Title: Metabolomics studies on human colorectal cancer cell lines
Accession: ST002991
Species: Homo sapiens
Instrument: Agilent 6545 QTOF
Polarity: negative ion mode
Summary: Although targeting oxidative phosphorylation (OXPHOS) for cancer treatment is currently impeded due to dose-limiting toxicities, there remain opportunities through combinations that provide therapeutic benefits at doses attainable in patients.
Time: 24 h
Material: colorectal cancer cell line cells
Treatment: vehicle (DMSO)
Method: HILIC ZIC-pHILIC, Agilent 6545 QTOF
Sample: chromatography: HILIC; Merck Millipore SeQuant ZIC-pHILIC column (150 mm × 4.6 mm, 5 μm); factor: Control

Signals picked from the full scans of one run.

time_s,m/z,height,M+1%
660,189.031,2.7e3,-
660,293.197,2.3e3,-
661,339.038,2.6e3,-
662,186.046,8.3e3,-
662,186.062,4.2e3,-
662,115.020,3.9e3,-
662,115.035,2.5e3,-
662,87.008,2.3e3,-
663,148.049,2.5e3,-
663,594.990,2.2e3,-
663,270.995,2.2e3,-
664,352.097,5.9e3,-
664,352.135,5.2e3,-
664,166.073,4.7e3,-
664,135.046,3.8e3,-
664,352.157,3.1e3,-
664,192.998,2.9e3,-
664,494.994,2.8e3,-
665,204.064,6.2e3,-
665,380.999,2.1e3,-
665,204.082,3.4e3,-
666,146.045,8.0e3,-
666,270.975,4.1e3,-
668,189.077,3.5e3,-
669,139.015,2.2e3,-
670,435.107,5.9e3,-
670,120.053,5.0e3,-
670,325.205,2.6e3,-
671,416.112,3.3e3,-
672,146.060,3.8e3,-
672,352.158,2.1e3,-
672,189.094,2.1e3,-
672,223.039,2.1e3,-
672,188.039,5.1e3,-
672,189.037,2.7e3,-
674,138.000,2.5e3,-
674,138.019,2.2e3,-
676,174.077,3.1e3,-
677,342.024,2.1e3,-
678,186.045,5.3e3,-
678,418.101,2.9e3,-
678,469.945,2.8e3,-
678,79.958,2.2e3,-
679,352.098,5.3e3,29
681,281.003,3.6e3,-
682,344.040,2.3e3,-
683,544.991,2.2e3,-
684,331.001,2.8e3,-
684,373.083,2.6e3,-
686,560.899,7.3e3,-
686,235.972,2.9e3,-
688,494.996,2.6e3,-
689,352.098,5.6e3,-
692,560.899,6.9e3,-
692,152.002,3.7e3,-
692,152.018,2.2e3,-
693,298.914,2.8e3,-
695,339.924,4.1e3,-
696,81.046,2.7e3,-
696,436.085,2.4e3,-
697,250.977,2.3e3,-
697,247.452,2.8e3,-
698,146.980,3.2e3,-
700,217.083,9.8e3,-
700,146.966,7.0e3,-
701,283.183,2.7e3,-
704,416.112,3.0e3,-
704,295.002,2.4e3,-
705,303.109,2.2e3,-
705,120.053,6.1e3,-
705,215.065,2.7e3,-
707,217.101,5.0e3,-
707,444.995,3.9e3,-
707,438.965,2.2e3,-
707,326.036,2.1e3,-
707,213.013,7.7e3,-
709,161.046,5.0e3,-
709,161.061,2.8e3,-
709,488.962,2.6e3,-
709,394.997,4.3e3,-
709,247.458,2.7e3,-
710,92.026,2.1e3,-
712,131.105,9.5e3,-
712,352.097,4.5e3,-
712,603.986,2.7e3,-
712,388.968,2.1e3,-
713,281.112,1.0e4,-
713,281.132,4.9e3,-
713,430.973,2.3e3,-
713,150.032,4.5e3,-
713,1049.036,3.0e3,-
714,279.079,9.1e3,16
714,213.030,4.3e3,-
714,494.995,2.9e3,-
714,135.104,2.5e3,-
714,255.981,2.2e3,-
715,150.017,1.0e4,-
715,409.945,2.4e3,-
717,344.999,4.1e3,-
717,61.003,3.0e3,-
718,257.078,3.5e3,-
718,224.023,2.4e3,-
718,538.958,2.0e3,-
718,112.019,4.2e3,-
720,281.003,3.7e3,-
720,394.998,4.9e3,-
720,303.022,2.3e3,-
722,331.001,2.9e3,-
722,560.900,7.0e3,-
722,304.002,3.0e3,-
722,112.028,2.4e3,-
723,60.993,6.0e3,-
723,208.028,4.5e3,-
723,208.045,2.6e3,-
724,131.009,7.9e3,-
724,120.053,5.3e3,-
724,303.002,4.2e3,-
724,131.024,3.4e3,-
725,112.016,3.5e3,-
726,326.031,3.1e3,-
727,60.019,2.1e3,-
729,416.112,2.9e3,-
729,603.987,2.7e3,-
729,311.188,2.1e3,-
729,379.976,2.1e3,-
730,126.919,8.1e3,-
730,135.031,2.4e3,-
730,444.996,3.5e3,-
731,173.056,6.9e3,-
732,189.034,2.7e3,-
732,173.076,3.5e3,-
732,418.099,3.2e3,-
732,208.046,2.5e3,-
733,84.021,3.2e3,-
733,258.940,2.9e3,-
733,267.073,2.3e3,-
733,267.096,2.1e3,-
736,326.034,3.0e3,-
736,187.089,8.2e3,-
738,169.098,3.2e3,-
738,394.997,5.0e3,-
738,188.956,2.1e3,-
741,178.072,2.4e3,-
741,311.188,2.2e3,-
742,304.052,5.8e3,-
742,138.001,2.6e3,-
742,188.093,2.6e3,-
743,603.987,2.6e3,-
744,120.053,5.3e3,-
744,267.160,3.5e3,-
744,651.311,3.3e3,42
744,416.112,3.0e3,-
745,283.163,5.8e3,23
745,170.080,3.7e3,-
745,444.996,3.6e3,-
745,96.979,4.7e3,-
745,126.020,3.8e3,-
745,247.166,3.5e3,-
745,245.918,2.2e3,-
746,435.107,2.4e3,-
747,560.900,7.7e3,-
747,281.003,3.7e3,-
747,304.072,3.0e3,-
747,144.045,4.2e3,-
747,238.127,3.7e3,-
748,189.032,3.2e3,-
748,139.017,2.6e3,-
748,209.042,2.4e3,-
749,192.033,4.1e3,-
749,283.183,3.2e3,-
749,148.066,2.2e3,-
749,104.035,9.0e3,-
751,72.056,4.1e3,-
751,231.021,4.1e3,-
751,144.030,3.8e3,-
751,280.902,2.0e3,-
751,104.048,4.6e3,-
752,84.057,5.8e3,-
753,320.031,5.5e3,-
753,603.988,2.4e3,-
753,247.455,2.8e3,-
755,444.997,3.8e3,-
755,173.098,2.5e3,-
755,117.038,2.4e3,-
756,173.082,5.6e3,-
756,397.987,2.3e3,-
757,72.046,8.3e3,-
757,147.029,2.4e3,-
757,293.115,2.3e3,-
758,168.028,3.4e3,-
758,168.045,2.2e3,-
762,301.119,3.6e3,-
763,418.076,6.4e3,-
763,418.099,3.4e3,-
764,394.997,4.2e3,-
766,112.016,4.6e3,-
766,154.037,4.4e3,-
766,122.982,3.0e3,-
766,124.991,8.1e3,-
766,189.041,5.9e3,-
766,96.978,3.6e3,-
766,233.039,3.4e3,-
766,603.985,2.4e3,-
766,96.991,2.1e3,-
766,436.085,2.1e3,-
767,257.936,2.1e3,-
768,150.040,5.3e3,-
768,187.061,4.4e3,-
768,125.005,4.0e3,-
769,319.098,5.8e3,21
769,544.991,2.5e3,-
770,120.053,5.1e3,-
770,174.957,2.9e3,-
771,188.035,8.0e3,-
771,324.009,2.7e3,-
771,331.023,2.4e3,-
772,313.930,3.8e3,-
772,252.034,2.6e3,-
772,322.030,7.7e3,-
772,233.020,6.2e3,-
772,352.097,5.8e3,-
772,100.041,3.3e3,-
772,177.034,2.3e3,-
773,150.041,5.1e3,-
773,204.103,4.2e3,-
773,96.980,4.0e3,-
773,418.099,3.3e3,-
773,494.994,2.7e3,-
774,293.114,4.6e3,-
774,293.134,3.2e3,-
774,429.178,2.2e3,-
774,293.196,2.1e3,-
774,189.081,4.6e3,-
774,544.992,2.7e3,-
775,188.052,3.9e3,-
775,84.009,2.2e3,-
776,374.115,5.3e3,-
776,281.002,3.4e3,-
776,374.138,3.0e3,-
777,225.083,4.6e3,-
777,436.090,2.2e3,-
777,127.026,2.1e3,-
778,323.009,3.2e3,-
781,172.086,7.8e3,-
781,377.047,4.8e3,-
781,436.086,2.2e3,-
782,113.060,9.9e3,13
782,225.064,8.5e3,-
782,113.074,5.2e3,-
782,128.080,3.0e3,-
782,265.057,2.8e3,-
782,377.070,2.2e3,-
782,250.979,2.2e3,-
782,241.038,2.2e3,-
782,188.097,2.0e3,-
783,352.098,6.6e3,-
783,373.081,2.7e3,-
784,204.086,9.4e3,13
784,113.036,4.9e3,-
784,96.977,3.8e3,-
784,429.154,4.2e3,-
784,603.988,2.0e3,-
786,331.026,2.5e3,-
788,353.100,2.4e3,-
789,435.107,3.7e3,-
789,231.087,4.3e3,-
789,187.097,4.1e3,-
789,258.941,3.1e3,-
789,231.105,2.2e3,-
791,295.002,2.0e3,-
792,152.031,2.8e3,-
792,494.990,2.7e3,-
793,326.031,3.3e3,-
794,108.020,2.3e3,-
795,784.148,3.3e3,-
795,120.053,5.2e3,-
795,192.034,3.4e3,-
795,373.082,2.5e3,-
795,189.035,2.2e3,-
796,170.997,6.7e3,-
796,330.984,5.0e3,-
797,235.972,3.2e3,-
797,247.457,2.3e3,-
797,283.078,6.1e3,-
797,283.098,3.2e3,-
797,325.206,2.5e3,-
800,252.015,4.1e3,-
801,171.012,3.5e3,-
803,120.053,5.4e3,-
803,179.051,3.6e3,-
803,353.100,2.2e3,-
804,219.098,2.2e3,-
804,191.017,2.1e3,-
805,444.996,3.6e3,-
806,179.035,6.4e3,-
806,292.891,2.3e3,-
807,331.000,2.4e3,-
807,208.934,2.4e3,-
807,294.903,2.3e3,-
808,166.054,8.0e3,-
810,180.035,3.1e3,-
810,235.953,6.5e3,-
810,135.045,2.4e3,-
812,115.934,2.8e3,-
812,143.035,5.8e3,-
812,325.205,3.0e3,-
814,352.097,7.6e3,-
814,174.971,2.5e3,-
814,330.979,4.8e3,-
814,143.049,2.7e3,-
814,331.000,2.5e3,-
814,252.034,2.2e3,-
815,122.968,5.8e3,-
816,204.088,2.3e3,-
816,494.994,2.3e3,-
817,603.989,2.3e3,-
818,417.094,9.4e3,-
818,206.065,2.9e3,-
819,244.906,2.3e3,-
820,146.082,3.1e3,-
820,99.045,3.3e3,-
820,320.895,2.3e3,-
822,228.931,3.0e3,-
822,247.455,2.4e3,-
822,416.111,2.4e3,-
823,313.951,3.4e3,-
824,204.913,3.6e3,-
824,100.934,2.9e3,-
824,206.067,2.4e3,-
825,173.082,3.2e3,-
825,310.901,2.7e3,-
825,295.002,2.1e3,-
826,120.053,5.6e3,-
826,174.956,4.9e3,-
826,173.974,3.2e3,-
827,138.018,2.2e3,-
828,156.949,2.3e3,-
828,138.942,3.0e3,-
828,416.110,2.3e3,-
829,188.939,5.0e3,-
829,325.205,2.1e3,-
830,311.188,2.3e3,-
830,250.976,2.3e3,-
834,159.081,4.1e3,-
837,159.066,9.1e3,-
838,290.036,3.8e3,-
838,255.151,2.5e3,-
838,435.104,2.4e3,-
838,290.056,2.0e3,-
839,330.981,4.7e3,-
839,277.092,2.3e3,-
839,561.874,2.1e3,-
839,252.015,2.1e3,-
839,255.132,5.7e3,-
839,174.971,3.1e3,-
839,96.990,2.8e3,-
841,603.986,2.6e3,-
841,247.454,2.4e3,-
841,418.098,2.8e3,-
842,188.956,3.6e3,-
842,444.996,3.6e3,-
842,235.971,3.2e3,-
843,149.045,8.7e3,-
843,339.924,5.2e3,-
843,156.065,3.6e3,-
843,255.151,2.7e3,-
843,105.019,2.7e3,-
844,146.966,3.1e3,-
845,149.060,4.7e3,-
845,111.001,2.8e3,-
845,113.025,2.1e3,-
848,120.053,4.8e3,-
848,258.940,3.3e3,-
849,416.111,2.5e3,-
849,280.903,2.2e3,-
850,253.116,3.6e3,-
850,253.136,2.1e3,-
852,247.454,2.3e3,-
852,313.952,2.3e3,-
852,544.991,2.2e3,-
852,808.117,2.0e3,-
853,189.076,2.1e3,-
854,394.997,4.4e3,-
854,603.987,2.8e3,-
854,189.034,2.5e3,-
855,222.043,2.1e3,-
855,418.099,3.3e3,-
855,416.111,2.7e3,-
856,177.040,5.4e3,-
857,330.979,4.8e3,-
858,177.056,2.5e3,-
858,175.077,2.3e3,-
858,212.023,8.6e3,-
858,212.041,5.6e3,-
858,174.957,3.7e3,-
858,175.062,3.2e3,-
858,238.979,2.3e3,-
859,167.071,6.2e3,-
859,211.061,5.5e3,-
859,444.996,3.1e3,-
